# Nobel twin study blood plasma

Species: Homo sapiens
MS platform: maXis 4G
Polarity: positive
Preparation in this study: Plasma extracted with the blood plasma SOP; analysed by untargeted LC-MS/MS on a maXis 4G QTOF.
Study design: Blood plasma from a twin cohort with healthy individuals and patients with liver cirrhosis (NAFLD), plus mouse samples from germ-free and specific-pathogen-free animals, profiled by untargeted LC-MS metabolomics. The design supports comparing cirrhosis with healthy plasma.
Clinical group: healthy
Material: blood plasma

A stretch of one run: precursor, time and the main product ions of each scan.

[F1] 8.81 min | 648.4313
Mass Abund
121.064 21
147.081 13
184.076 22
210.081 14
228.093 13
233.191 22
234.198 22
264.852 13
277.221 34
321.244 13
603.420 21
631.436 13
646.406 16
648.438 100

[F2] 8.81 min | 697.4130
Mass Abund
168.092 5
184.074 39
208.097 5
233.107 5
346.980 7
358.962 6
360.186 6
409.221 5
441.239 5
465.048 5
518.263 5
584.994 6
638.354 5
697.418 100

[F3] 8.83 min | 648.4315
Mass Abund
121.065 43
133.086 39
184.072 95
213.157 22
234.195 38
245.118 20
284.200 22
286.993 29
289.966 21
400.252 20
473.078 26
485.874 23
559.382 22
648.437 100

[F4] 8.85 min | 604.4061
Mass Abund
133.092 16
165.093 13
184.072 36
219.969 12
267.144 12
277.209 15
305.257 15
330.202 12
341.260 13
377.712 14
463.558 15
466.200 13
516.360 15
604.409 100

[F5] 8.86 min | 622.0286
Mass Abund
173.137 4
182.972 4
184.084 4
185.949 5
229.927 6
243.948 6
245.936 5
311.940 5
393.979 7
455.984 5
475.986 7
540.003 17
558.031 5
622.025 100

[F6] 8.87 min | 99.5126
Mass Abund
87.005 32
88.004 100
89.002 42
90.947 11
96.010 13
97.011 87
98.006 53

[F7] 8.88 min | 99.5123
Mass Abund
79.001 29
79.998 22
82.997 22
88.004 49
89.005 19
94.026 20
96.009 37
97.009 100
98.006 26

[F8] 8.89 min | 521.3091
Mass Abund
86.097 4
104.107 34
125.001 7
184.074 83
185.080 8
218.873 2
258.111 2
269.230 2
291.125 3
419.257 2
475.204 2
506.367 7
507.498 2
521.310 100

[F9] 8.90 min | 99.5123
Mass Abund
75.025 8
78.998 11
79.018 10
83.998 8
84.996 6
85.022 10
87.005 8
88.004 88
90.021 13
94.996 12
97.010 100
97.041 13
98.006 32

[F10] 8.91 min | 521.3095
Mass Abund
86.097 5
97.105 2
104.107 22
124.997 2
135.118 2
166.063 3
184.073 59
185.070 3
345.285 2
500.217 2
506.349 3
507.495 3
519.406 3
521.310 100

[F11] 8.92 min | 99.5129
Mass Abund
78.000 4
78.999 8
79.997 7
83.997 6
87.005 17
88.003 33
88.958 5
89.001 13
96.009 8
97.010 100
98.008 19

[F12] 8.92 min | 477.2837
Mass Abund
82.947 4
86.096 5
99.080 4
121.102 4
137.078 4
190.126 4
195.115 4
285.021 4
367.279 4
446.536 4
453.230 5
458.520 4
458.959 4
477.283 100

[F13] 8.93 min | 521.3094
Mass Abund
104.106 24
105.111 4
125.001 7
160.904 3
184.074 100
185.078 3
258.113 3
341.314 3
442.407 4
442.480 4
459.249 4
506.354 5
510.003 3
521.309 77

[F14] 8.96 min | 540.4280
Mass Abund
104.106 38
125.002 26
141.095 16
184.072 100
208.836 19
215.138 13
265.218 20
340.313 24
361.737 13
480.078 14
498.484 23
507.507 20
538.383 34
540.430 77

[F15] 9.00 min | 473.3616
Mass Abund
81.070 27
109.101 23
133.083 25
151.078 24
154.993 27
183.119 33
225.975 31
250.799 30
261.053 25
277.139 24
316.193 26
369.137 25
446.159 23
473.357 100

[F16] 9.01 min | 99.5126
Mass Abund
87.001 18
88.005 100
96.011 12
97.011 87
98.002 8

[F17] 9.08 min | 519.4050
Mass Abund
104.106 73
109.100 28
121.099 26
133.084 25
184.071 100
223.175 72
273.221 23
281.085 22
291.047 23
293.074 26
327.268 39
345.274 49
369.278 26
517.354 42

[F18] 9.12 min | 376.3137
Mass Abund
101.043 10
113.133 13
115.969 11
203.025 11
227.038 12
247.024 9
269.028 9
290.031 11
311.309 14
312.239 9
312.300 9
332.302 17
355.095 9
376.315 100

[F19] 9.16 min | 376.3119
Mass Abund
102.093 22
123.119 16
167.072 10
256.823 10
288.354 13
289.216 10
311.271 10
311.296 17
312.241 10
334.659 18
357.206 12
367.255 10
369.827 9
376.314 100

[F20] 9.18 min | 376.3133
Mass Abund
102.091 40
153.941 15
187.022 13
214.177 12
233.966 12
284.179 11
311.295 24
326.264 24
332.309 30
343.009 12
354.769 13
368.357 16
372.890 12
376.312 100

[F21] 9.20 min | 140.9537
Mass Abund
83.928 11
85.944 17
97.934 13
99.053 12
100.934 9
113.850 10
114.978 8
116.011 14
123.082 14
124.084 9
140.952 100

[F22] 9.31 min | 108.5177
Mass Abund
87.005 51
88.002 48
93.020 50
96.007 37
97.010 74
98.012 100
105.014 36
106.013 83

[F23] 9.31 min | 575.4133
Mass Abund
81.070 10
155.001 10
189.991 10
231.045 10
247.171 10
337.206 9
350.717 11
367.100 12
422.801 12
437.227 11
437.756 10
459.362 11
559.121 10
575.408 100

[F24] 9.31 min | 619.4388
Mass Abund
165.050 11
184.073 27
229.924 16
254.930 11
309.948 12
331.958 16
393.972 11
413.971 15
456.001 15
474.738 12
477.986 14
540.010 31
558.001 19
619.443 100

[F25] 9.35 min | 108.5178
Mass Abund
85.006 12
87.004 100
88.007 11
91.904 7
96.007 22
96.070 4
97.010 23
98.001 15
98.014 9
99.015 19
105.016 9

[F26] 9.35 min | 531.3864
Mass Abund
109.100 11
163.152 8
208.214 5
215.174 5
221.187 6
278.974 5
394.288 6
398.277 8
413.730 6
427.324 5
507.485 9
523.975 5
529.341 6
531.389 100

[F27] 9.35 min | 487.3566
Mass Abund
95.016 7
99.992 8
158.996 6
197.001 6
209.009 6
281.244 5
331.264 6
388.272 5
420.718 7
422.756 6
424.716 5
452.365 7
485.322 9
487.356 100

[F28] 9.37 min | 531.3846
Mass Abund
75.044 11
184.079 18
186.034 14
220.035 13
231.212 11
238.954 12
279.235 21
350.794 12
373.136 14
386.229 12
445.732 11
449.230 11
461.926 12
531.388 100

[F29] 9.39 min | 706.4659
Mass Abund
124.076 4
125.000 4
184.073 100
185.076 13
192.076 4
263.934 3
265.155 3
337.169 3
450.783 4
534.856 3
669.222 3
703.573 4
704.588 3
706.471 52

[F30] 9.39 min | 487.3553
Mass Abund
82.948 14
83.086 20
125.001 12
133.103 16
161.064 14
273.183 13
299.262 15
425.250 14
429.294 14
469.334 13
473.338 18
485.109 18
485.318 21
487.359 100

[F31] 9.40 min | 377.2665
Mass Abund
123.080 7
184.073 7
185.017 7
189.164 8
194.052 7
195.117 16
211.026 10
229.867 7
259.209 9
341.179 9
367.286 8
368.718 7
375.225 9
377.267 100

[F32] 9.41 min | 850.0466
Mass Abund
184.073 29
212.052 5
236.956 6
245.939 10
268.924 7
299.923 8
635.972 6
675.981 8
677.000 6
807.998 100
809.003 28
810.026 7
847.538 12
850.051 18

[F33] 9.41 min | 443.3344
Mass Abund
178.026 9
181.193 10
184.075 10
210.875 9
233.221 9
255.216 11
256.023 10
265.859 11
266.206 10
285.175 10
363.199 10
377.341 13
401.347 11
443.338 100

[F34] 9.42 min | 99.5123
Mass Abund
79.000 23
79.996 5
88.005 60
89.001 7
91.990 6
93.002 6
94.034 8
96.009 21
97.011 100
98.005 8

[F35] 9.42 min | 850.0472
Mass Abund
120.090 8
184.073 25
235.982 6
245.937 6
263.029 6
268.048 6
270.109 6
506.350 7
675.981 21
808.002 100
809.002 16
846.551 7
847.553 8
847.978 7

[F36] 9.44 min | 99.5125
Mass Abund
78.999 16
83.086 4
83.999 6
84.081 4
87.005 21
88.004 45
88.023 12
89.002 16
90.938 4
96.964 4
97.010 100
97.029 14
97.099 4
98.008 26

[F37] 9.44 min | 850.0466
Mass Abund
184.074 17
245.930 12
297.180 7
319.932 14
369.356 8
397.226 7
583.646 7
621.364 9
675.980 32
787.901 7
807.998 100
809.002 13
847.545 9
850.039 18

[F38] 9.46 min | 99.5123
Mass Abund
78.997 16
79.995 6
87.002 6
88.004 25
89.002 7
94.029 7
96.012 16
97.009 100
98.011 12

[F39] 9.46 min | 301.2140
Mass Abund
107.085 10
120.997 12
123.115 22
130.981 11
161.132 14
167.032 10
189.027 9
193.131 9
203.166 9
233.124 11
243.129 10
247.243 11
248.103 9
301.218 100

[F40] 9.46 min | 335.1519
Mass Abund
140.987 44
150.981 28
167.000 33
183.001 26
184.988 31
189.006 60
189.974 25
203.018 46
221.065 25
225.042 100
226.051 36
227.040 42
227.063 54
243.053 41

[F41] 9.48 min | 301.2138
Mass Abund
81.070 8
83.084 7
85.103 7
95.087 15
116.920 7
142.076 8
156.974 7
171.968 8
172.970 7
185.054 9
284.272 7
287.907 8
291.048 8
301.217 100

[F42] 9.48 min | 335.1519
Mass Abund
142.977 33
169.011 21
170.998 23
174.990 25
176.987 46
185.009 22
189.005 52
200.992 22
203.025 33
225.041 81
243.050 25
279.088 42
333.153 49
335.150 100

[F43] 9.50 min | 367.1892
Mass Abund
116.974 24
173.010 20
174.992 20
181.054 24
184.985 20
185.010 22
189.008 28
285.133 21
303.149 53
321.158 37
323.157 25
339.168 100
341.161 21
344.172 34

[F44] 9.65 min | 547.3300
Mass Abund
184.073 12
263.048 54
319.110 61
320.111 10
375.175 87
376.174 32
431.235 57
432.236 17
487.297 100
488.301 39
489.306 7
509.277 8
527.985 6
537.005 6

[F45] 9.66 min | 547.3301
Mass Abund
184.074 5
263.047 43
264.050 9
319.109 42
320.116 4
375.171 90
376.179 21
377.190 4
431.236 36
432.240 12
487.298 100
488.300 37
489.305 6
509.275 9

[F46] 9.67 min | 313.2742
Mass Abund
81.070 24
135.041 19
147.084 17
169.142 21
199.873 17
209.085 18
220.144 19
254.035 23
264.091 23
265.234 19
290.912 19
298.138 21
302.134 35
313.278 100

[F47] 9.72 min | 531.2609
Mass Abund
178.146 11
201.105 8
263.042 19
277.213 8
319.117 14
363.288 7
376.177 18
377.268 9
431.221 8
432.263 8
487.302 27
488.300 13
529.353 10
531.266 100

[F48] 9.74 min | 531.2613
Mass Abund
81.071 8
118.094 9
153.094 8
211.058 8
280.187 10
319.112 22
341.765 8
375.174 13
376.166 12
451.230 14
487.301 32
488.310 19
529.343 11
531.264 100

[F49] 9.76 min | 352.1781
Mass Abund
90.056 28
131.002 16
174.993 35
185.009 26
189.002 37
203.025 18
241.075 16
273.098 15
311.154 77
311.195 21
313.133 15
329.162 100
330.178 16
331.303 31

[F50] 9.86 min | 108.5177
Mass Abund
87.009 32
88.003 18
88.080 14
96.010 100
98.012 29
100.014 14
105.953 13
107.008 5

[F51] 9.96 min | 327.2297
Mass Abund
134.111 20
135.081 16
163.093 13
211.027 14
211.073 14
215.887 14
217.884 13
243.886 20
261.896 28
262.901 17
263.891 37
296.688 18
323.888 14
327.233 100

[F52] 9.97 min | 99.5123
Mass Abund
78.998 23
79.996 15
83.997 9
87.005 15
88.004 100
89.001 10
96.010 11
97.010 100
98.007 37

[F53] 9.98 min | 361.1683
Mass Abund
132.997 37
140.985 32
148.992 30
154.969 30
176.988 63
185.010 50
189.006 47
203.004 30
203.017 39
225.042 56
229.034 48
268.073 29
359.166 43
361.172 100

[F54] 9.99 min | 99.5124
Mass Abund
78.983 6
78.998 17
88.004 100
89.001 15
89.955 6
96.010 15
96.988 7
97.009 97
98.007 54

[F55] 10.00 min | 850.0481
Mass Abund
174.988 8
184.075 26
216.959 6
227.922 6
245.925 6
431.950 6
451.957 10
523.953 5
675.973 17
693.990 5
808.000 100
809.000 11
810.012 7
850.057 8

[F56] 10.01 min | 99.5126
Mass Abund
79.001 10
79.996 4
80.980 4
83.047 9
83.998 6
88.004 51
89.003 33
95.941 3
97.010 100
98.006 26

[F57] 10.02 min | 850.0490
Mass Abund
175.989 8
184.072 24
185.081 6
228.909 6
320.918 6
509.276 6
534.228 6
585.288 6
671.181 6
675.983 7
808.006 100
808.999 23
810.000 7
850.047 20

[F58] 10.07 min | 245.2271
Mass Abund
109.099 17
121.102 19
122.110 16
124.087 30
134.111 18
143.960 17
191.024 16
195.132 21
206.001 18
208.162 15
221.152 16
236.008 16
238.873 15
245.225 100

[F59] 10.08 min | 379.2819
Mass Abund
154.016 7
195.002 7
219.140 7
239.206 7
263.131 9
277.152 8
292.839 7
332.828 9
337.203 26
338.162 13
341.160 13
354.832 8
377.153 16
379.279 100

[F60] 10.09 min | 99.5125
Mass Abund
76.933 6
77.999 6
78.999 10
83.997 14
84.930 5
85.944 7
88.004 73
89.003 22
91.089 7
97.009 100
98.006 24

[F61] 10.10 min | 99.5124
Mass Abund
78.997 22
79.999 4
83.998 19
87.003 10
88.005 73
89.004 6
89.024 2
90.122 4
96.009 6
97.009 100
98.007 43

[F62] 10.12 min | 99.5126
Mass Abund
78.998 31
83.998 7
84.947 6
87.003 8
88.006 100
89.003 38
97.009 93
97.033 6

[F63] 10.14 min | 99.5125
Mass Abund
76.934 7
78.999 11
83.998 6
88.004 71
89.002 9
95.006 4
97.010 100
98.006 29

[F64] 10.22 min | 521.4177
Mass Abund
84.088 36
119.088 91
139.115 32
163.022 32
184.071 49
200.119 32
207.212 35
223.134 34
484.396 33
501.392 100
502.401 39
507.499 48
519.402 74
521.421 60

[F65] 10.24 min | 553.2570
Mass Abund
95.010 12
117.959 10
189.110 14
250.912 10
271.901 8
411.779 9
511.288 8
527.987 14
528.222 9
528.495 9
528.994 10
536.995 14
538.007 16
553.256 100

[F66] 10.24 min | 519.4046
Mass Abund
157.099 56
184.068 60
213.128 52
243.178 66
387.226 43
393.298 50
394.278 57
408.335 43
467.386 58
499.379 65
501.390 46
516.403 49
517.384 47
519.400 100

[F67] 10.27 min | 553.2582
Mass Abund
115.963 9
117.958 9
119.086 8
184.972 5
197.964 6
487.025 6
527.985 14
528.081 5
528.500 7
528.980 7
536.995 11
537.504 5
537.999 20
553.259 100

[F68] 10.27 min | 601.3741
Mass Abund
84.053 15
153.023 18
163.110 54
167.017 16
184.072 34
267.125 77
323.183 100
325.925 16
330.256 16
353.712 15
407.034 17
490.263 18
536.106 15
581.029 15

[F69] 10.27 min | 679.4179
Mass Abund
157.030 3
184.076 20
219.177 5
249.148 3
341.147 3
358.120 4
367.814 4
401.236 4
411.317 3
430.264 4
438.050 3
548.345 4
677.406 9
679.417 100

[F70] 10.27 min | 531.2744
Mass Abund
119.085 100
120.090 16
183.057 5
184.959 7
235.148 5
251.048 13
263.129 5
307.104 6
363.307 5
475.291 5
481.659 5
495.366 5
529.429 8
531.281 9

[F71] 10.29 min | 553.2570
Mass Abund
81.069 6
95.012 6
107.087 6
250.913 6
432.286 7
527.997 15
528.493 14
528.991 12
532.208 7
535.343 6
536.998 21
545.951 6
551.352 9
553.257 100

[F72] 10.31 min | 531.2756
Mass Abund
80.015 9
119.085 100
129.072 9
133.065 28
199.117 9
251.042 9
307.112 12
318.057 9
339.253 26
346.730 9
363.176 11
475.297 21
475.751 10
529.258 13

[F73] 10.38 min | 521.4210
Mass Abund
109.103 45
184.074 76
247.160 35
263.233 42
273.105 30
299.062 32
467.380 46
479.265 32
483.375 47
501.392 100
502.402 48
503.403 45
505.438 59
519.396 35

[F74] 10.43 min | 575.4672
Mass Abund
91.057 19
95.084 29
121.068 19
133.102 25
184.073 47
193.122 19
253.902 18
279.236 39
283.091 17
419.360 28
425.353 21
555.441 23
573.403 48
575.475 100

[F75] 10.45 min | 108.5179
Mass Abund
78.999 40
81.072 48
85.008 58
87.015 41
88.003 60
93.955 44
95.952 25
97.010 100
98.013 88
103.002 46
106.014 88
107.015 68

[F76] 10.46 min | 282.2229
Mass Abund
81.069 38
95.050 18
101.061 21
109.104 19
134.098 15
139.109 20
163.143 18
193.850 15
195.072 15
202.868 17
211.141 24
235.885 21
261.890 24
282.219 100

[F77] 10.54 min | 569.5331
Mass Abund
205.020 10
280.085 8
281.108 14
317.247 10
323.965 8
337.167 9
373.076 8
524.167 11
530.282 9
566.340 21
566.468 8
567.344 10
567.388 11
569.537 100

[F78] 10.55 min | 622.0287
Mass Abund
125.992 4
228.908 4
269.934 4
274.933 3
286.934 5
291.951 4
349.965 3
415.972 5
455.991 4
540.006 19
558.025 4
619.496 3
620.422 5
622.030 100

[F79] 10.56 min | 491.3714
Mass Abund
149.094 3
174.990 3
175.148 4
207.134 3
237.063 3
319.232 3
321.251 3
321.291 4
375.333 3
439.361 3
475.380 4
489.275 3
489.358 16
491.371 100

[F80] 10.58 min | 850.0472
Mass Abund
184.072 30
223.935 6
227.930 7
245.942 5
359.941 12
452.942 7
491.368 7
523.953 6
543.968 5
629.902 6
675.972 12
808.006 100
809.007 18
850.055 9

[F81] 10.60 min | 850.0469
Mass Abund
99.043 8
175.990 7
184.073 29
185.063 8
212.915 7
245.933 7
246.920 9
317.932 6
451.955 6
476.713 6
655.966 7
675.978 6
808.005 100
809.014 16

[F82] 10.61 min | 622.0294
Mass Abund
204.970 6
227.924 3
246.919 3
269.931 4
274.934 4
285.955 5
336.942 3
393.965 5
455.987 3
475.991 5
477.984 5
540.001 12
558.015 8
622.031 100

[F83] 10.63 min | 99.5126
Mass Abund
78.999 25
80.930 6
88.004 72
89.010 6
96.956 4
97.009 100
98.005 42

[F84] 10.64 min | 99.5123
Mass Abund
78.998 18
83.998 6
84.994 4
87.003 6
88.003 54
89.002 13
94.004 5
96.007 4
97.009 100
98.008 24

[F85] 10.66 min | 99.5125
Mass Abund
79.000 12
79.997 26
83.996 7
88.005 92
89.001 21
92.949 7
94.943 4
96.012 6
97.010 100
98.006 33

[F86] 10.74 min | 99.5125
Mass Abund
78.999 26
79.997 5
88.004 61
88.942 5
88.963 6
89.001 35
93.001 6
97.009 100
98.005 28

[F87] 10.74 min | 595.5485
Mass Abund
75.026 11
97.102 9
133.102 10
181.054 9
293.152 9
343.265 13
557.452 10
558.478 17
575.476 12
576.477 9
577.547 16
578.551 16
593.328 10
595.551 100

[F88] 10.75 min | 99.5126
Mass Abund
79.000 21
79.998 4
84.994 5
87.957 5
88.005 65
89.002 4
90.004 4
92.948 2
97.009 100
98.008 30

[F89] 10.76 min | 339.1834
Mass Abund
83.085 55
95.086 46
114.970 93
163.140 53
167.038 48
174.992 49
184.075 89
185.011 67
189.009 100
199.031 56
262.258 54
308.195 45
309.186 53
337.230 54

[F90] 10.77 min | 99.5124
Mass Abund
78.999 9
79.997 2
83.995 5
88.005 46
88.058 2
89.002 15
96.946 2
97.010 100
98.008 23

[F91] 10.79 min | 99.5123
Mass Abund
79.000 8
88.005 78
89.001 45
90.006 8
93.002 7
97.009 100
97.059 12
98.006 26
